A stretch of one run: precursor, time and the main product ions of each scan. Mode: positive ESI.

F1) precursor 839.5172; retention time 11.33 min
mass | int
230.9930 | 21
376.2494 | 21
613.4779 | 100
614.4783 | 39
755.5528 | 26
773.5158 | 92
774.5145 | 51
795.5017 | 27
836.4629 | 18
837.5743 | 22

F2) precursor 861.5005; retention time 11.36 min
mass | int
233.1837 | 14
329.0255 | 22
519.2840 | 15
583.2496 | 100
584.2554 | 45
605.2335 | 87
606.2379 | 17
799.5251 | 44
856.3254 | 18
859.6108 | 36

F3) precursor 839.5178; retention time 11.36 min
mass | int
375.2495 | 49
613.4799 | 100
614.4830 | 84
755.5316 | 85
773.5169 | 44
774.5120 | 29
835.4387 | 28
836.4526 | 30
837.4696 | 35
837.5521 | 28

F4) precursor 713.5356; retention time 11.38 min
mass | int
150.0933 | 100
263.1766 | 86
284.1472 | 83
317.1582 | 97
333.2458 | 90
358.2532 | 80
385.1919 | 90
410.3006 | 85
711.4415 | 86
711.5384 | 97

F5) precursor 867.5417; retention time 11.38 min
mass | int
236.1499 | 12
265.2566 | 12
522.3227 | 13
798.5216 | 12
799.5328 | 100
800.5381 | 36
801.5457 | 15
863.4734 | 32
864.4865 | 37
865.5084 | 28

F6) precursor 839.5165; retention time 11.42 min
mass | int
248.9964 | 7
270.9799 | 7
375.2458 | 10
581.2394 | 9
583.2486 | 24
613.4807 | 20
614.4835 | 16
773.5209 | 10
836.5785 | 9
837.4730 | 100

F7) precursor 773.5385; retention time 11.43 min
mass | int
351.2093 | 38
372.2261 | 26
493.2824 | 70
494.2917 | 38
495.2905 | 54
769.5606 | 34
770.8329 | 29
771.5129 | 100
771.5784 | 46
772.0341 | 66

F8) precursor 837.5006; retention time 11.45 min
mass | int
137.0181 | 29
226.9508 | 26
301.2060 | 33
375.2509 | 58
581.2280 | 100
583.2507 | 96
584.2517 | 50
585.2478 | 36
613.4781 | 75
614.4830 | 71

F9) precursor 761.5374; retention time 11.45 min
mass | int
97.0285 | 80
149.1296 | 48
171.1736 | 51
339.2604 | 53
363.2320 | 53
395.2803 | 52
481.2874 | 49
495.2867 | 100
507.2960 | 67
759.4341 | 51

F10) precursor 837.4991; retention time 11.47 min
mass | int
301.2084 | 28
375.2538 | 38
581.2408 | 96
582.2399 | 44
583.2491 | 100
584.2535 | 69
613.4790 | 41
614.4838 | 78
765.5691 | 29
835.5915 | 29

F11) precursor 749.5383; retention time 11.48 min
mass | int
469.0534 | 7
709.3809 | 100
710.3809 | 42
711.3765 | 34
712.3854 | 18
713.3964 | 9
746.4106 | 8
746.8430 | 30
747.4999 | 20
747.8501 | 20

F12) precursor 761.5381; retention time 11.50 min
mass | int
311.2525 | 36
323.2574 | 20
493.2778 | 99
495.2926 | 98
496.3031 | 39
497.3001 | 23
507.2937 | 26
509.3051 | 100
510.3122 | 21
600.4649 | 25

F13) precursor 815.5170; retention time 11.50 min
mass | int
230.9900 | 14
351.2505 | 22
353.2657 | 26
589.4792 | 100
590.4832 | 57
591.4810 | 19
749.5137 | 27
750.5094 | 17
811.4556 | 15
812.4668 | 17

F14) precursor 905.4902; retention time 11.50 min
mass | int
581.2394 | 21
583.2487 | 22
601.2314 | 20
628.2386 | 17
629.2296 | 21
630.2291 | 26
837.4763 | 100
838.4732 | 36
840.4731 | 18
903.5464 | 17

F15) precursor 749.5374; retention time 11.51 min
mass | int
157.0976 | 13
693.3254 | 20
709.3776 | 100
710.3798 | 48
711.3802 | 37
712.3822 | 19
713.3818 | 11
746.8405 | 36
747.5031 | 17
747.8431 | 24

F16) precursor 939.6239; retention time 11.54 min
mass | int
505.2738 | 39
506.1905 | 34
573.2050 | 44
603.2106 | 41
657.3253 | 71
657.3635 | 39
685.3854 | 72
919.6039 | 39
936.6892 | 53
937.5837 | 100

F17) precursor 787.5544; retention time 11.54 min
mass | int
323.2543 | 23
337.2707 | 23
353.2569 | 29
507.2954 | 100
508.2901 | 44
509.2869 | 24
521.3052 | 75
522.3109 | 51
785.4518 | 23
785.5367 | 87

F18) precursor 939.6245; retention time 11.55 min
mass | int
156.1185 | 46
494.5647 | 64
571.2607 | 63
641.2466 | 44
657.3486 | 69
685.3816 | 100
935.6988 | 57
936.7026 | 100
937.4917 | 64
937.5901 | 80

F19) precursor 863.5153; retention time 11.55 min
mass | int
230.9945 | 16
242.9909 | 14
329.0220 | 14
583.2485 | 60
584.2479 | 31
605.2435 | 23
607.2509 | 22
608.2684 | 21
859.5854 | 15
861.4760 | 100

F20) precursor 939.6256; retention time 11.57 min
mass | int
226.9534 | 59
494.5600 | 36
525.2039 | 29
657.3508 | 43
659.3602 | 100
660.3583 | 31
661.3518 | 36
683.3531 | 36
936.5711 | 31
937.5707 | 58

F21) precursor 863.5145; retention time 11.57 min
mass | int
323.0438 | 21
369.1914 | 21
522.3450 | 21
583.2474 | 100
584.2509 | 27
607.2474 | 60
608.2524 | 39
609.2633 | 25
859.5461 | 33
861.4735 | 89

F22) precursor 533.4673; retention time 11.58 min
mass | int
240.9418 | 69
285.1747 | 60
352.3750 | 56
361.1936 | 57
468.3027 | 55
475.3835 | 52
530.3796 | 100
530.8742 | 60
531.3558 | 70
531.3893 | 52

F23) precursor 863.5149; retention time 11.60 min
mass | int
317.2079 | 39
583.2476 | 95
584.2556 | 100
605.2203 | 32
607.2470 | 78
608.2571 | 31
609.2485 | 33
860.5606 | 32
861.4682 | 71
861.5493 | 39

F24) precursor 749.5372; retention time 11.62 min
mass | int
145.1009 | 20
495.2997 | 25
497.3084 | 49
709.3804 | 100
710.3859 | 85
711.3752 | 52
712.3789 | 37
745.4274 | 23
746.8495 | 83
747.8437 | 49

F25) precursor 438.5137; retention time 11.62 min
mass | int
155.0663 | 63
214.2157 | 100
215.2189 | 59
237.1115 | 54
242.2815 | 53
244.2587 | 70
263.1156 | 59
392.3496 | 59
403.3969 | 55
405.4019 | 53

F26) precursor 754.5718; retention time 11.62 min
mass | int
245.1481 | 29
313.2756 | 30
367.2214 | 24
497.3108 | 69
498.3076 | 19
709.3845 | 19
711.3745 | 24
750.5169 | 100
751.5206 | 66
752.5319 | 35

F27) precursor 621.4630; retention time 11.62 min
mass | int
214.1371 | 52
231.1764 | 56
347.8659 | 59
368.2250 | 55
603.4084 | 100
603.4164 | 82
618.4271 | 69
618.5022 | 68
619.4380 | 97
619.5118 | 89

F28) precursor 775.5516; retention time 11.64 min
mass | int
251.1684 | 11
493.2756 | 21
495.2958 | 40
496.2939 | 12
497.3091 | 15
519.2914 | 17
549.3629 | 11
771.5698 | 15
772.5733 | 12
773.5193 | 100

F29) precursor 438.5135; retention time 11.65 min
mass | int
116.1115 | 57
158.1897 | 68
242.2848 | 60
268.0552 | 59
268.2931 | 59
347.3912 | 59
369.1960 | 65
371.1602 | 100
397.9874 | 66
422.7214 | 78

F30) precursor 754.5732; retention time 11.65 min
mass | int
177.0898 | 29
496.2883 | 33
497.3066 | 100
709.3808 | 27
710.3738 | 31
711.3698 | 29
712.3844 | 34
750.5234 | 90
751.5251 | 72
752.5389 | 39

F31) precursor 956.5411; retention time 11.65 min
mass | int
525.2118 | 100
526.2146 | 50
527.2078 | 18
555.1854 | 33
556.1814 | 24
576.1536 | 20
602.2070 | 17
629.2102 | 17
680.1672 | 31
835.5011 | 24

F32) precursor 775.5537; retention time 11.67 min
mass | int
243.0792 | 9
339.2922 | 9
495.2844 | 10
496.2955 | 12
497.3028 | 14
523.3209 | 19
771.5734 | 9
772.5762 | 21
772.8689 | 15
773.5163 | 100

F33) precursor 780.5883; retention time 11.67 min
mass | int
133.0475 | 18
239.2325 | 39
299.0033 | 19
339.2947 | 18
497.3063 | 100
498.3115 | 33
523.3221 | 29
776.5378 | 59
777.5439 | 51
778.5472 | 51

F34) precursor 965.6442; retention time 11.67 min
mass | int
541.2296 | 29
545.2186 | 25
583.2582 | 28
617.2439 | 36
643.2098 | 32
644.2059 | 25
683.3636 | 43
685.3749 | 100
963.5442 | 26
963.6955 | 32

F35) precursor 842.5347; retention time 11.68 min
mass | int
584.2562 | 23
585.2448 | 29
615.4966 | 59
616.4945 | 25
773.5106 | 15
775.5350 | 35
779.5589 | 18
838.4792 | 71
839.4816 | 100
840.4811 | 34

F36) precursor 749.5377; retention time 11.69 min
mass | int
243.0890 | 10
311.2560 | 14
469.2748 | 11
495.2932 | 100
496.2916 | 27
709.3789 | 26
710.3885 | 13
711.3813 | 17
746.8460 | 14
747.8531 | 11

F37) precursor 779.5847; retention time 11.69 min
mass | int
236.1501 | 18
313.2691 | 16
314.2719 | 14
339.2870 | 15
497.3098 | 100
498.3075 | 24
523.3193 | 36
775.5296 | 44
776.5422 | 26
777.5532 | 30

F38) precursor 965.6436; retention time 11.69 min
mass | int
583.1911 | 72
633.2177 | 100
683.3604 | 71
685.3776 | 91
803.5777 | 85
961.5417 | 75
961.6667 | 71
962.1544 | 83
962.6226 | 79
963.6400 | 91

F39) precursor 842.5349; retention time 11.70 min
mass | int
377.2635 | 20
583.2424 | 26
585.2502 | 18
615.4955 | 53
616.4968 | 34
773.5121 | 20
774.5255 | 29
838.4797 | 71
839.4839 | 100
840.4819 | 36

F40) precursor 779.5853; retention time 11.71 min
mass | int
236.1443 | 18
313.2733 | 16
339.2898 | 44
497.3041 | 100
498.3116 | 45
499.3117 | 34
523.3246 | 51
775.5261 | 87
776.5260 | 43
777.5464 | 24

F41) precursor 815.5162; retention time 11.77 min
mass | int
103.0428 | 16
313.2746 | 19
351.2491 | 18
495.2879 | 23
589.4818 | 82
591.4855 | 19
749.5147 | 100
750.5252 | 45
812.5411 | 21
813.5199 | 24

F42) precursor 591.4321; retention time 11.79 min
mass | int
311.2580 | 100
312.2615 | 23
335.2544 | 25
337.2715 | 87
338.2679 | 30
499.3618 | 41
573.4879 | 95
588.3688 | 24
588.4719 | 38
589.4366 | 74

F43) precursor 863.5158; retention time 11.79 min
mass | int
263.1251 | 11
325.2110 | 15
581.2333 | 13
583.2507 | 100
584.2569 | 34
585.2392 | 16
607.2523 | 38
608.2501 | 30
609.2547 | 17
799.5264 | 23

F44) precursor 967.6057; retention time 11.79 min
mass | int
610.2454 | 14
611.2473 | 69
612.2523 | 33
639.2453 | 100
640.2465 | 49
671.2712 | 28
672.2740 | 18
917.5428 | 35
918.5452 | 18
949.5662 | 27

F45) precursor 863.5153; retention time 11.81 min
mass | int
146.1023 | 11
325.2148 | 15
583.2545 | 100
584.2546 | 14
585.2464 | 23
607.2531 | 47
608.2465 | 27
609.2728 | 11
799.5283 | 13
861.4802 | 19

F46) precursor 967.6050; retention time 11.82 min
mass | int
611.2501 | 47
612.2514 | 29
638.2359 | 18
639.2453 | 100
640.2454 | 49
671.2710 | 31
917.5364 | 24
918.5471 | 26
949.5730 | 23
950.5754 | 29

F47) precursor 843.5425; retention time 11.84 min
mass | int
495.2938 | 13
521.3160 | 10
615.4973 | 12
616.4974 | 6
775.5330 | 100
776.5355 | 68
777.5370 | 17
797.5109 | 12
841.5115 | 12
841.6944 | 8

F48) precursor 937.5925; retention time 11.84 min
mass | int
525.2132 | 87
526.2104 | 39
538.2499 | 29
555.2542 | 24
571.2551 | 48
572.2623 | 100
599.2484 | 40
641.2601 | 45
659.2681 | 83
660.2703 | 56

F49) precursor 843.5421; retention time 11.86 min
mass | int
495.2927 | 16
496.2985 | 6
521.3049 | 6
615.4941 | 12
616.5046 | 4
775.5321 | 100
776.5340 | 47
777.5359 | 11
797.5211 | 4
841.5046 | 8

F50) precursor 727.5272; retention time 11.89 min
mass | int
146.1144 | 47
153.1591 | 39
612.4530 | 40
685.4285 | 100
686.4366 | 64
723.5956 | 97
724.5903 | 52
725.5323 | 45
725.6297 | 44
725.7246 | 42

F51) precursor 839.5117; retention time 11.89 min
mass | int
249.0049 | 7
561.2916 | 9
581.2354 | 7
583.2503 | 21
585.2501 | 7
615.4916 | 26
775.5303 | 100
776.5355 | 36
777.5494 | 11
837.4810 | 51

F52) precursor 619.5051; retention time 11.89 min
mass | int
134.1080 | 28
206.1435 | 23
313.2792 | 21
335.2563 | 28
337.2727 | 30
363.2484 | 80
495.5406 | 20
599.4985 | 22
617.4250 | 36
617.5098 | 100

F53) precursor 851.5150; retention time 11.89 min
mass | int
303.0677 | 39
313.2159 | 51
583.2541 | 100
584.2460 | 36
585.2516 | 43
595.2520 | 74
629.5176 | 42
848.5264 | 39
849.5435 | 47
849.5823 | 66

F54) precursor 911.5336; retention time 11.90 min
mass | int
495.2893 | 17
584.2433 | 15
591.2549 | 19
629.2301 | 14
775.5328 | 100
776.5377 | 62
777.5512 | 30
840.4937 | 16
907.6904 | 14
908.5340 | 17

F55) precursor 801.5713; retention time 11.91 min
mass | int
127.0384 | 3
185.0413 | 5
263.2357 | 4
337.2703 | 8
499.3242 | 4
521.3080 | 100
522.3115 | 25
523.3155 | 9
524.3201 | 3
799.5363 | 3

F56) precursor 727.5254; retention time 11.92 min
mass | int
448.1445 | 6
685.4330 | 100
686.4395 | 39
687.4412 | 16
688.4423 | 5
702.6387 | 6
723.5856 | 8
723.6443 | 5
724.5868 | 8
725.5762 | 8

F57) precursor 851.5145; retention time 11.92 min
mass | int
270.9789 | 52
373.1561 | 47
583.2504 | 58
584.2482 | 64
585.2322 | 49
586.2640 | 61
595.2547 | 100
597.2550 | 55
848.5049 | 47
849.5294 | 45

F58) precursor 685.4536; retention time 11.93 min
mass | int
203.0946 | 45
379.3366 | 48
472.1269 | 46
486.3949 | 49
621.4790 | 51
682.0967 | 47
682.7957 | 61
683.1278 | 75
683.4295 | 100
683.5961 | 50

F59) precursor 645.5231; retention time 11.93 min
mass | int
263.1626 | 46
317.2079 | 16
363.2487 | 100
364.2452 | 36
365.2525 | 19
367.2978 | 19
461.3226 | 15
641.9261 | 15
643.2983 | 15
643.3807 | 15

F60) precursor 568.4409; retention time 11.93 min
mass | int
109.1023 | 82
157.1002 | 82
171.1158 | 91
185.1322 | 81
187.1496 | 91
197.1300 | 88
211.1496 | 100
249.1695 | 98
476.3638 | 99
566.3994 | 80

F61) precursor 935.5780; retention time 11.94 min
mass | int
522.1856 | 36
523.1909 | 65
524.2017 | 39
541.2111 | 62
573.2358 | 100
574.2377 | 46
601.2244 | 40
657.2535 | 71
660.2385 | 81
801.5466 | 55

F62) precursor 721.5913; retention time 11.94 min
mass | int
275.1788 | 3
329.2057 | 4
455.3098 | 3
481.3438 | 3
685.4346 | 100
686.4388 | 7
718.8175 | 6
719.4929 | 3
719.5394 | 5
719.8189 | 6

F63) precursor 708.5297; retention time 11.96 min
mass | int
439.2029 | 18
495.2662 | 100
496.2682 | 24
551.3270 | 33
552.3310 | 23
607.3942 | 13
663.4547 | 58
664.4531 | 21
705.4823 | 12
705.5696 | 16

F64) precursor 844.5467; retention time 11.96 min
mass | int
497.3066 | 15
584.2526 | 15
615.4918 | 21
775.5338 | 100
776.5347 | 92
777.5416 | 33
797.5120 | 10
840.4912 | 29
841.5051 | 45
842.5104 | 25

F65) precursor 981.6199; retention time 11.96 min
mass | int
552.2277 | 18
611.2534 | 43
612.2509 | 21
638.2303 | 25
639.2416 | 100
640.2501 | 34
686.2978 | 31
775.5389 | 38
918.5414 | 18
965.5806 | 18

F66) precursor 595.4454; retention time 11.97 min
mass | int
281.8582 | 11
282.3061 | 13
295.2274 | 13
301.2122 | 44
302.2133 | 15
317.2064 | 20
339.1902 | 100
340.1935 | 15
592.5021 | 12
593.4766 | 15

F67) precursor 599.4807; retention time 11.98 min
mass | int
159.1171 | 18
210.1488 | 13
226.9448 | 15
317.2066 | 100
318.2110 | 32
339.1880 | 28
340.1955 | 17
341.1766 | 13
596.4315 | 35
597.4476 | 33

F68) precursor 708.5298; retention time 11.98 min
mass | int
439.2037 | 30
495.2644 | 100
496.2692 | 41
551.3274 | 46
552.3283 | 21
607.3919 | 31
663.4542 | 90
664.4598 | 44
705.4973 | 17
706.4911 | 17

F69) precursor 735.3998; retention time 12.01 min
mass | int
219.0928 | 52
277.1372 | 44
479.1359 | 100
480.1428 | 35
481.1386 | 59
483.1432 | 34
483.2870 | 38
664.4603 | 33
733.5322 | 35
733.8313 | 34

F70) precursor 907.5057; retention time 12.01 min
mass | int
571.2403 | 15
583.2448 | 23
584.2632 | 15
629.2243 | 20
630.2682 | 17
775.5350 | 35
839.4903 | 100
840.4888 | 51
841.4958 | 19
905.5466 | 16

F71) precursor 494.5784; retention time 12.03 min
mass | int
227.0024 | 100
322.1302 | 40
357.9277 | 31
361.4269 | 31
371.7885 | 32
373.3214 | 31
421.3447 | 32
451.9083 | 44
489.5567 | 34
492.4543 | 32

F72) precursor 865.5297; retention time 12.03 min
mass | int
271.0523 | 16
519.4162 | 16
583.3885 | 66
584.3893 | 38
608.3856 | 16
609.4089 | 34
801.7377 | 68
802.7426 | 29
862.7248 | 17
863.6957 | 100

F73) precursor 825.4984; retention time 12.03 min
mass | int
547.4459 | 46
570.3679 | 57
583.3806 | 100
584.4145 | 54
603.6406 | 59
604.6299 | 48
685.5897 | 41
743.7034 | 47
822.7720 | 47
823.7321 | 74

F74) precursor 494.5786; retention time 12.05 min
mass | int
155.1422 | 52
382.4299 | 56
400.8530 | 54
401.9019 | 48
461.2927 | 60
471.9867 | 51
489.6990 | 52
492.5400 | 54
492.7786 | 100

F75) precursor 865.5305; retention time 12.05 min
mass | int
271.1150 | 19
327.3772 | 13
472.3587 | 13
519.5327 | 13
583.5261 | 74
584.5303 | 35
609.5549 | 59
801.9263 | 32
803.9282 | 19
863.9005 | 100

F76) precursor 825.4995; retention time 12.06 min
mass | int
365.4301 | 49
569.5011 | 41
570.5081 | 59
583.5284 | 100
584.5250 | 38
603.7820 | 77
821.9638 | 30
822.9443 | 29
822.9968 | 43
823.9446 | 32

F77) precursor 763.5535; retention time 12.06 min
mass | int
127.0986 | 18
185.1358 | 20
291.2991 | 19
418.4585 | 18
495.5292 | 100
496.5337 | 28
509.5484 | 74
510.5468 | 25
727.8284 | 19
761.9766 | 18

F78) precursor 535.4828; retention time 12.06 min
mass | int
150.8922 | 53
237.2481 | 53
307.3846 | 56
493.5477 | 55
532.5967 | 99
532.6322 | 71
532.6978 | 100
533.5679 | 68
533.6124 | 61
533.8010 | 57

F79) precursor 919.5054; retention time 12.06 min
mass | int
558.5086 | 19
583.5319 | 17
593.5228 | 17
625.5615 | 100
626.5686 | 29
641.5599 | 22
643.5778 | 34
851.8951 | 65
852.8912 | 21
916.9792 | 18

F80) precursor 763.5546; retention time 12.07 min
mass | int
109.0799 | 12
473.5361 | 13
495.5279 | 100
496.5294 | 30
497.5249 | 10
509.5461 | 64
510.5593 | 28
511.5548 | 10
601.7847 | 11
761.8959 | 11

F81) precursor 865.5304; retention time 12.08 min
mass | int
301.3484 | 12
327.3827 | 13
583.5294 | 100
584.5301 | 24
607.5446 | 15
609.5530 | 27
801.9236 | 30
802.0831 | 12
863.9041 | 55
864.0069 | 22

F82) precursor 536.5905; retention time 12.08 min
mass | int
108.1464 | 88
119.1438 | 75
121.1534 | 77
217.1797 | 77
284.3494 | 96
402.8565 | 80
457.1000 | 80
464.7431 | 70
499.6742 | 95
535.0853 | 100

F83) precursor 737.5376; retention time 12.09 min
mass | int
121.1555 | 71
133.1635 | 63
227.0550 | 64
245.2648 | 99
460.4048 | 57
483.5190 | 67
495.5262 | 100
733.8643 | 48
735.3622 | 61
735.8800 | 49

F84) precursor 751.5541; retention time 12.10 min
mass | int
243.2270 | 12
443.2900 | 17
495.4027 | 12
709.5496 | 32
710.5460 | 29
711.5583 | 28
722.6526 | 14
748.0260 | 43
749.5751 | 12
749.6929 | 100

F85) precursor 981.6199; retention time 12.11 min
mass | int
611.3966 | 42
638.3849 | 27
639.3925 | 100
640.3949 | 32
685.4455 | 33
851.6938 | 33
907.7324 | 31
918.7697 | 28
963.8139 | 43
964.8104 | 25

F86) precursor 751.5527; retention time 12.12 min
mass | int
387.2415 | 28
495.1518 | 26
496.3021 | 34
709.3749 | 51
710.3713 | 36
711.3924 | 34
747.8554 | 40
748.8537 | 25
749.3916 | 22
749.5137 | 100

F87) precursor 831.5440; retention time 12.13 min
mass | int
495.2910 | 16
509.3103 | 10
510.3108 | 8
603.4979 | 17
604.4890 | 10
763.5328 | 100
764.5361 | 36
765.5380 | 13
827.7162 | 12
829.5075 | 34

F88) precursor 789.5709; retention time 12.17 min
mass | int
243.1439 | 24
325.3491 | 24
326.3559 | 27
509.4278 | 100
510.4284 | 42
521.4301 | 72
522.4304 | 33
523.4400 | 20
786.7288 | 26
787.7318 | 53

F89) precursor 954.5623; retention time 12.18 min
mass | int
523.3219 | 29
525.3284 | 16
585.4070 | 19
617.3723 | 30
679.3947 | 30
895.7371 | 100
896.7337 | 91
897.7331 | 38
898.7394 | 27
951.8404 | 17

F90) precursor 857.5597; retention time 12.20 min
mass | int
487.4409 | 8
509.4305 | 13
521.4321 | 14
522.4341 | 6
544.2949 | 8
789.7339 | 100
790.7386 | 50
791.7361 | 11
853.7037 | 12
854.6882 | 11

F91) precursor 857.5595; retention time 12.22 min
mass | int
509.3049 | 9
522.3040 | 8
544.1669 | 8
789.5477 | 100
790.5494 | 30
791.5542 | 10
811.5299 | 14
854.4891 | 15
855.4955 | 15
855.5633 | 14

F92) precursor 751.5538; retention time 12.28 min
mass | int
219.1013 | 45
226.1055 | 60
370.2625 | 43
472.1386 | 43
709.3704 | 47
710.3794 | 76
711.3855 | 50
747.8486 | 45
748.5005 | 43
749.5117 | 100

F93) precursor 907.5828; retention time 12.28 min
mass | int
535.2323 | 28
551.2276 | 21
579.2217 | 100
580.2241 | 47
583.2438 | 13
629.2607 | 33
630.2581 | 15
839.4919 | 46
840.4918 | 20
841.4951 | 18

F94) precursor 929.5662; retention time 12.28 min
mass | int
563.2203 | 16
589.2372 | 18
601.2113 | 17
619.2130 | 17
633.2286 | 32
650.2377 | 14
651.2437 | 100
652.2477 | 55
865.5068 | 65
866.5102 | 28

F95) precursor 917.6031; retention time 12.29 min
mass | int
480.2487 | 22
552.2738 | 39
565.2455 | 41
566.2493 | 23
579.2603 | 100
580.2593 | 51
606.2455 | 25
607.2526 | 23
639.2776 | 47
886.5574 | 24

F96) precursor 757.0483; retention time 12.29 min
mass | int
148.0836 | 8
219.1455 | 7
243.1739 | 9
291.2049 | 8
303.0392 | 7
319.1920 | 7
752.5372 | 25
753.5398 | 100
754.5446 | 36
755.4581 | 10

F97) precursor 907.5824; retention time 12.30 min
mass | int
535.2344 | 19
579.2221 | 100
580.2241 | 41
583.2496 | 27
628.2410 | 15
629.2561 | 50
630.2495 | 30
839.4903 | 88
840.4910 | 41
841.4866 | 18

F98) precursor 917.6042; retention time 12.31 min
mass | int
552.2762 | 44
565.2438 | 52
579.2574 | 100
580.2623 | 55
606.2441 | 48
607.2487 | 52
608.2548 | 26
639.2806 | 83
640.2867 | 28
885.5511 | 32

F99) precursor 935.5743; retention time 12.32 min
mass | int
525.2116 | 6
526.2131 | 2
555.1851 | 9
556.1877 | 4
601.2294 | 100
602.2313 | 43
603.2289 | 15
604.2293 | 2
660.2413 | 3

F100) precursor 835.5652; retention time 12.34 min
mass | int
301.2088 | 9
347.1972 | 7
390.1788 | 11
391.1885 | 9
557.2379 | 25
558.2457 | 8
559.2562 | 24
560.2574 | 7
583.2515 | 100
584.2560 | 23

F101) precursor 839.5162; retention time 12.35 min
mass | int
391.1889 | 11
557.2409 | 11
558.2415 | 16
559.2547 | 39
583.2518 | 100
584.2562 | 23
585.2573 | 11
775.5313 | 12
777.5510 | 14
837.4786 | 10

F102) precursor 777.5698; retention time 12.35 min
mass | int
312.2653 | 10
351.2726 | 10
495.2888 | 17
496.3043 | 10
497.3127 | 12
519.2915 | 15
521.3033 | 18
773.8641 | 11
774.8785 | 10
775.5323 | 100

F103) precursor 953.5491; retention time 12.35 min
mass | int
643.1989 | 17
644.2090 | 18
675.2238 | 13
676.2314 | 15
893.5054 | 100
894.5095 | 84
895.5100 | 86
896.5141 | 31
950.5583 | 9
951.5927 | 11

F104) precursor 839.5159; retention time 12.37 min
mass | int
390.1784 | 13
559.2534 | 65
560.2596 | 26
583.2530 | 100
584.2531 | 40
585.2504 | 14
617.5068 | 12
775.5358 | 17
837.4667 | 11
837.5538 | 19

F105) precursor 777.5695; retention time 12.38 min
mass | int
495.2913 | 20
496.2986 | 6
497.3118 | 8
520.2858 | 7
521.3055 | 8
522.3076 | 6
712.4694 | 5
757.5262 | 5
775.5350 | 100
775.8782 | 5

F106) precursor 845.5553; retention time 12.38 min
mass | int
585.2549 | 30
617.5078 | 45
618.5173 | 22
775.5294 | 66
776.5253 | 52
777.5518 | 100
778.5529 | 37
841.5026 | 55
842.4990 | 31
843.5149 | 58

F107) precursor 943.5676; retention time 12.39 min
mass | int
601.2315 | 42
602.2319 | 100
603.2304 | 71
604.2322 | 26
662.2466 | 11
663.2397 | 11
939.5459 | 46
940.5483 | 41
941.5459 | 27
941.6163 | 37

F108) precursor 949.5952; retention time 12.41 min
mass | int
585.2663 | 38
586.2704 | 25
627.2755 | 21
673.2870 | 22
674.2914 | 17
675.2359 | 19
893.5030 | 100
894.5145 | 74
895.5095 | 38
896.4874 | 26

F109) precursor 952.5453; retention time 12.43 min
mass | int
585.2648 | 36
586.2761 | 29
628.2828 | 14
882.6545 | 13
893.5051 | 100
894.5098 | 59
895.5103 | 41
896.5160 | 18
949.5685 | 26
950.5758 | 15

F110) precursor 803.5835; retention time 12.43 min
mass | int
131.0943 | 24
198.9764 | 28
199.0898 | 27
238.1512 | 27
430.9083 | 35
496.4261 | 26
523.3258 | 41
800.6078 | 25
801.5532 | 100
801.6827 | 29

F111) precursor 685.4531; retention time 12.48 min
mass | int
177.0924 | 35
277.1363 | 38
292.1842 | 48
403.1808 | 47
405.1973 | 39
459.9468 | 36
547.4885 | 34
556.9352 | 49
589.3828 | 78
683.4199 | 100

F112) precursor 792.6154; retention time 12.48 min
mass | int
229.1594 | 54
307.1902 | 51
313.2663 | 54
449.2837 | 52
514.3662 | 56
522.3179 | 56
756.5236 | 55
789.5500 | 100
790.5422 | 63
790.6182 | 52

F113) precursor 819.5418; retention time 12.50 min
mass | int
353.2638 | 8
495.2919 | 10
591.4988 | 7
592.4958 | 9
593.4986 | 6
751.5334 | 100
752.5400 | 43
753.5364 | 19
754.5464 | 6
817.5063 | 16

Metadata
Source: Cyanobacteria
MS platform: maXis
Preparation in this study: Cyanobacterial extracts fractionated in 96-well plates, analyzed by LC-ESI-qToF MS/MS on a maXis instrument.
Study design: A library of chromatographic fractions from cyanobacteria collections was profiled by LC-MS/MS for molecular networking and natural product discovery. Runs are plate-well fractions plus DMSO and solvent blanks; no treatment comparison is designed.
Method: LC-ESI-qToF MS/MS, maXis
Project: Cyanobacteria
